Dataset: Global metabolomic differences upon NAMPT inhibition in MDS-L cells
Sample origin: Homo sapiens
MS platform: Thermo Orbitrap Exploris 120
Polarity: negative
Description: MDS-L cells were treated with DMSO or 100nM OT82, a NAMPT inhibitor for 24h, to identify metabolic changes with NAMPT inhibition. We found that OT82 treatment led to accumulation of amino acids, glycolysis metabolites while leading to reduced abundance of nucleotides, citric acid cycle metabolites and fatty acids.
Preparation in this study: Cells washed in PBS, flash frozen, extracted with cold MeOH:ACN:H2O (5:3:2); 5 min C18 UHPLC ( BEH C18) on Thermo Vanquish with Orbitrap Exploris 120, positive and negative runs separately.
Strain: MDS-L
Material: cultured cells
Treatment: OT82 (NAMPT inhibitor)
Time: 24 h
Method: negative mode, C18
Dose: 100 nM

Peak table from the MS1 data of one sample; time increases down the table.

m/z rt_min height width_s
466.954 0.86 1.6e5 3
764.919 0.86 7.9e4 1
100.010 0.86 7.0e4 4
479.978 0.86 6.7e4 1
450.980 0.87 3.4e5 3
185.043 0.87 2.2e5 7
600.970 0.87 2.0e5 8
548.957 0.87 1.9e5 7
402.974 0.87 1.4e5 2
412.946 0.87 1.3e5 4
516.952 0.87 1.3e5 3
616.944 0.87 9.2e4 2
524.938 0.87 9.2e4 2
654.921 0.87 7.8e4 2
171.028 0.87 7.6e4 1
114.980 0.87 6.8e4 6
249.985 0.87 4.0e4 5
116.929 0.87 3.4e5 4
426.961 0.87 3.3e5 3
262.955 0.87 3.2e5 4
298.932 0.87 1.2e5 5
614.929 0.87 1.2e5 2
179.056 0.87 1.2e5 1
484.920 0.87 1.1e5 2
382.956 0.87 8.5e4 3
590.942 0.87 8.3e4 2
600.913 0.87 7.2e4 2
682.916 0.87 6.9e4 2
418.948 0.87 6.6e4 2
704.919 0.87 5.4e4 1
624.931 0.87 4.8e4 2
574.910 0.87 4.0e4 2
344.958 0.88 3.3e5 3
232.966 0.88 3.1e5 5
314.969 0.88 2.8e5 4
320.971 0.88 1.7e5 3
436.964 0.88 1.2e5 3
434.949 0.88 1.2e5 3
330.943 0.88 1.0e5 4
196.983 0.88 1.0e5 4
508.939 0.88 1.0e5 2
115.040 0.88 8.5e4 21
454.930 0.88 7.9e4 3
584.939 0.88 7.8e4 2
402.917 0.88 7.5e4 3
316.984 0.88 7.2e4 4
322.968 0.88 5.7e4 2
556.944 0.88 5.4e4 2
552.907 0.88 5.2e4 1
442.935 0.88 4.8e4 2
474.941 0.88 4.7e4 3
504.952 0.88 2.9e4 2
286.974 0.88 3.8e5 4
368.977 0.88 3.6e5 3
386.943 0.88 2.0e5 3
354.961 0.88 1.5e5 3
384.951 0.88 1.2e5 3
302.948 0.88 1.0e5 4
368.919 0.88 5.2e4 4
524.912 0.88 4.4e4 3
370.935 0.88 4.2e4 2
540.912 0.88 4.2e4 2
442.909 0.88 3.8e4 3
278.929 0.88 3.6e4 3
366.919 0.88 3.4e4 3
518.910 0.88 3.3e4 3
152.978 0.88 2.7e4 5
182.989 0.88 1.3e5 6
426.935 0.88 9.0e4 3
248.939 0.88 8.7e4 5
452.938 0.88 6.7e4 2
320.914 0.88 6.2e4 4
306.956 0.88 5.5e4 4
100.934 0.88 4.7e4 2
336.945 0.88 3.8e4 3
208.921 0.88 3.4e4 5
330.917 0.88 3.1e4 2
478.891 0.88 3.0e4 3
388.958 0.88 3.0e4 3
260.910 0.88 2.7e4 4
422.949 0.88 2.5e4 3
346.929 0.88 2.5e4 4
158.962 0.88 2.5e4 3
180.067 0.89 1.7e5 2
352.945 0.89 1.3e5 4
94.981 0.89 1.3e5 42
272.958 0.89 1.2e5 4
344.932 0.89 8.4e4 3
164.978 0.89 7.1e4 4
172.958 0.89 6.7e4 1
156.965 0.89 6.1e4 6
450.923 0.89 5.9e4 3
420.933 0.89 5.3e4 4
412.920 0.89 4.1e4 3
218.950 0.89 4.0e4 5
410.904 0.89 3.9e4 4
135.042 0.89 3.5e4 9
304.940 0.89 1.5e5 5
100.986 0.89 1.3e5 8
104.954 0.89 7.5e4 5
190.955 0.89 7.2e4 5
252.083 0.89 6.6e4 2
228.932 0.89 6.5e4 4
238.910 0.89 5.9e4 6
392.938 0.89 5.4e4 4
338.930 0.89 4.1e4 5
220.945 0.90 1.2e5 5
270.942 0.90 1.2e5 5
198.075 0.90 9.0e4 4
170.080 0.90 7.2e4 2
340.916 0.90 4.7e4 6
208.935 0.90 4.5e4 1
360.906 0.90 3.2e4 5
278.903 0.90 2.5e4 4
262.929 0.90 8.3e4 5
188.046 0.90 7.1e4 2
160.936 0.90 4.0e4 1
196.900 0.90 2.9e4 4
264.926 0.90 2.7e4 4
164.957 0.91 1.3e5 12
258.913 0.91 7.7e4 5
224.934 0.91 5.7e4 5
290.924 0.91 4.7e4 5
280.895 0.91 3.7e4 5
158.939 0.91 3.1e4 3
182.923 0.91 2.7e4 5
458.910 0.91 2.7e4 3
246.898 0.91 2.6e4 2
162.960 0.91 9.7e4 5
310.935 0.91 6.6e4 5
240.947 0.91 6.6e4 5
216.928 0.91 6.2e4 10
76.959 0.91 4.2e4 7
186.939 0.91 3.5e4 5
180.952 0.91 3.3e4 6
376.907 0.91 3.2e4 4
326.909 0.91 2.8e4 4
178.934 0.91 2.8e4 4
222.937 0.92 1.6e5 6
286.916 0.92 6.6e4 5
146.962 0.92 4.1e4 11
244.963 0.92 3.5e4 5
206.929 0.92 3.1e4 4
74.962 0.92 1.2e5 10
118.952 0.92 7.9e4 9
176.984 0.92 6.2e4 6
136.962 0.92 6.0e4 10
244.906 0.92 2.8e4 5
94.925 0.93 1.2e5 3
188.939 0.93 4.1e4 5
78.959 0.93 3.0e5 25
194.906 0.93 2.1e5 4
156.925 0.93 3.6e4 10
132.946 0.93 2.7e4 6
154.928 0.94 1.0e5 11
180.926 0.94 6.7e4 6
116.960 0.94 2.5e4 5
94.925 0.94 1.3e5 2
92.928 0.95 1.9e5 20
118.970 0.96 1.3e5 1
128.961 0.96 5.5e4 57
121.030 0.97 9.1e4 16
118.970 0.97 1.2e5 12
176.936 0.97 2.6e4 11
97.041 0.98 1.1e5 9
89.024 0.98 1.4e5 2
94.925 0.98 1.3e5 2
176.984 0.98 4.3e4 1
194.947 0.98 3.1e4 17
96.960 0.99 1.1e5 10
195.906 1.00 4.3e4 14
94.925 1.00 1.1e5 1
209.046 1.00 2.5e4 3
134.047 1.01 7.3e4 20
129.056 1.01 1.7e5 11
98.967 1.01 2.8e4 16
176.984 1.02 4.0e4 6
194.906 1.03 2.8e5 11
136.892 1.03 1.2e5 6
307.112 1.03 1.0e5 3
94.925 1.04 1.3e5 4
96.009 1.05 4.7e4 57
174.947 1.05 4.3e4 38
134.895 1.05 3.6e5 19
68.014 1.05 2.1e5 53
136.892 1.05 1.2e5 13
86.025 1.05 1.2e5 17
106.041 1.05 7.9e4 18
92.025 1.05 6.6e4 45
65.015 1.05 6.5e4 43
135.895 1.05 5.2e4 13
72.993 1.05 4.7e4 36
125.036 1.05 3.4e4 21
136.052 1.05 3.4e4 4
107.025 1.05 2.9e4 6
96.922 1.06 2.7e4 19
109.041 1.06 7.4e4 8
124.040 1.07 5.9e4 2
94.030 1.07 3.0e4 7
159.015 1.07 2.9e4 11
94.925 1.08 1.0e5 11
283.029 1.10 3.7e4 11
89.024 1.10 1.3e5 4
187.010 1.10 1.0e5 14
113.024 1.10 6.6e4 12
164.072 1.11 3.0e5 16
211.929 1.12 5.8e4 55
121.030 1.12 8.6e4 1
127.040 1.12 3.4e4 6
201.026 1.13 3.6e5 15
212.910 1.13 6.2e4 34
176.950 1.13 3.4e4 10
93.021 1.13 1.0e5 2
202.026 1.13 5.5e4 12
93.021 1.15 9.9e4 1
96.960 1.15 1.2e5 9
162.893 1.15 3.1e4 45
117.929 1.15 1.2e5 21
203.023 1.15 6.2e4 13
115.051 1.16 1.5e5 6
86.025 1.16 1.4e5 3
121.030 1.16 7.9e4 4
113.036 1.16 7.1e4 18
110.036 1.16 2.9e4 50
101.061 1.16 7.4e4 20
126.905 1.16 7.1e4 17
311.981 1.16 3.3e4 30
220.996 1.16 3.0e4 16
93.021 1.17 1.2e5 6
284.991 1.17 4.0e4 17
132.982 1.17 2.5e4 21
109.041 1.18 7.9e4 7
218.006 1.19 7.4e4 23
127.040 1.19 3.2e4 2
174.955 1.19 1.1e5 10
147.959 1.21 1.5e5 14
299.006 1.21 7.0e4 23
89.024 1.21 1.2e5 5
127.040 1.21 2.9e4 2
97.041 1.22 1.2e5 15
213.908 1.22 6.7e4 33
101.036 1.22 3.2e4 32
210.931 1.22 4.9e4 27
202.987 1.23 2.7e5 37
101.061 1.23 7.0e4 14
124.040 1.23 6.3e4 9
72.009 1.23 8.6e4 55
118.016 1.23 3.6e4 8
147.959 1.24 1.4e5 9
117.929 1.24 1.2e5 2
92.928 1.24 1.1e5 21
192.965 1.24 5.2e4 41
176.950 1.24 4.9e4 22
115.051 1.24 1.5e5 2
256.996 1.24 2.6e4 19
86.025 1.24 1.3e5 3
94.030 1.24 2.9e4 3
174.992 1.25 1.6e5 16
97.041 1.25 1.2e5 4
85.004 1.25 7.8e4 18
69.009 1.25 8.0e4 49
155.002 1.26 1.2e5 24
117.929 1.26 1.2e5 5
109.041 1.26 7.1e4 2
124.040 1.26 6.2e4 2
113.036 1.26 8.4e4 38
75.009 1.27 2.1e5 37
99.020 1.27 7.5e4 59
84.009 1.27 3.4e4 53
130.051 1.27 2.6e4 52
115.051 1.27 1.5e5 1
85.004 1.27 9.2e4 2
115.040 1.27 7.7e4 6
93.021 1.29 1.2e5 2
117.019 1.29 7.8e4 20
121.030 1.29 8.1e4 3
254.959 1.29 2.7e4 16
73.041 1.29 2.7e4 46
312.823 1.30 1.4e5 55
174.955 1.30 1.3e5 10
214.906 1.30 2.6e4 24
188.972 1.30 4.1e4 25
160.977 1.31 3.8e4 23
78.959 1.31 1.6e5 5
124.040 1.32 7.1e4 6
127.040 1.32 3.3e4 15
369.925 1.32 3.0e4 40
121.030 1.33 8.3e4 2
115.051 1.33 1.5e5 4
87.009 1.33 7.3e4 2
97.041 1.34 1.1e5 4
132.924 1.34 2.6e4 39
86.025 1.35 1.4e5 4
117.929 1.35 1.2e5 3
109.041 1.35 6.4e4 4
126.905 1.35 8.6e4 11
103.004 1.35 4.0e4 34
118.016 1.35 2.7e4 4
96.960 1.36 1.1e5 13
97.041 1.37 1.1e5 2
116.035 1.37 7.6e4 49
85.004 1.37 1.0e5 27
115.040 1.37 9.2e4 17
121.030 1.38 8.3e4 4
126.905 1.39 6.6e4 1
115.051 1.39 1.5e5 4
174.992 1.39 1.1e5 16
97.041 1.39 9.9e4 1
193.963 1.39 8.3e4 44
174.955 1.40 1.2e5 4
124.040 1.40 7.2e4 4
98.025 1.40 3.7e5 61
117.929 1.40 1.1e5 2
94.030 1.41 3.5e4 6
74.025 1.41 2.6e5 71
86.025 1.41 1.3e5 4
126.905 1.41 7.9e4 7
109.041 1.42 6.8e4 4
78.959 1.42 1.3e5 5
97.041 1.42 1.1e5 4
115.051 1.43 1.5e5 1
96.960 1.43 1.1e5 5
93.021 1.43 1.0e5 7
121.030 1.44 8.7e4 3
237.971 1.44 3.6e4 10
118.016 1.45 2.9e4 3
115.051 1.45 1.6e5 3
86.025 1.45 1.2e5 2
94.030 1.47 3.2e4 2
118.016 1.47 3.0e4 3
96.960 1.48 9.9e4 6
97.041 1.48 1.1e5 1
120.032 1.48 9.8e4 4
257.925 1.48 2.9e4 36
121.030 1.49 8.8e4 4
117.929 1.49 1.3e5 5
89.024 1.50 1.1e5 3
109.041 1.50 7.2e4 3
174.955 1.51 1.2e5 8
93.021 1.52 1.1e5 10
97.041 1.53 1.0e5 4
229.930 1.53 2.5e4 19
176.950 1.54 4.4e4 2
118.970 1.54 6.2e4 9
127.040 1.55 3.3e4 9
89.024 1.55 1.1e5 2
155.002 1.56 1.2e5 22
121.030 1.56 8.4e4 5
109.041 1.56 6.4e4 5
176.950 1.56 4.5e4 3
271.940 1.57 8.5e4 46
124.040 1.57 6.3e4 2
118.016 1.57 3.0e4 4
97.041 1.57 1.1e5 5
96.960 1.57 8.2e4 19
125.036 1.57 2.6e4 6
89.024 1.58 1.1e5 5
78.959 1.59 8.5e4 8
124.040 1.59 6.5e4 1
99.009 1.59 5.0e4 45
227.074 1.60 2.8e4 24
218.958 1.60 4.1e4 46
126.905 1.60 7.6e4 8
118.016 1.61 2.9e4 6
176.950 1.62 5.1e4 3
86.025 1.63 1.4e5 20
92.928 1.63 9.6e4 5
121.030 1.63 8.6e4 2
94.030 1.63 3.0e4 1
124.040 1.65 6.2e4 4
174.955 1.66 1.2e5 6
126.905 1.67 7.2e4 9
109.041 1.67 6.2e4 2
102.020 1.67 4.4e4 48
115.051 1.68 1.5e5 23
127.040 1.68 3.5e4 3
121.030 1.68 9.4e4 4
162.056 1.68 2.7e4 44
118.970 1.69 5.6e4 4
124.040 1.69 6.9e4 2
111.020 1.69 4.3e4 58
88.004 1.70 2.9e4 48
282.084 1.71 4.6e4 2
221.958 1.71 2.5e5 48
84.991 1.71 6.9e4 16
143.991 1.71 2.9e4 7
266.090 1.72 2.4e5 1
245.103 1.72 9.6e4 1
199.007 1.72 5.2e4 1
194.906 1.72 1.5e5 16
97.041 1.72 1.2e5 9
109.041 1.72 9.4e4 3
182.046 1.72 4.2e4 1
384.966 1.72 3.1e4 6
316.979 1.73 1.3e5 11
95.025 1.73 6.9e4 58
385.964 1.73 2.8e4 6
134.047 1.73 1.9e5 2
303.961 1.73 8.9e4 13
91.030 1.73 5.0e4 6
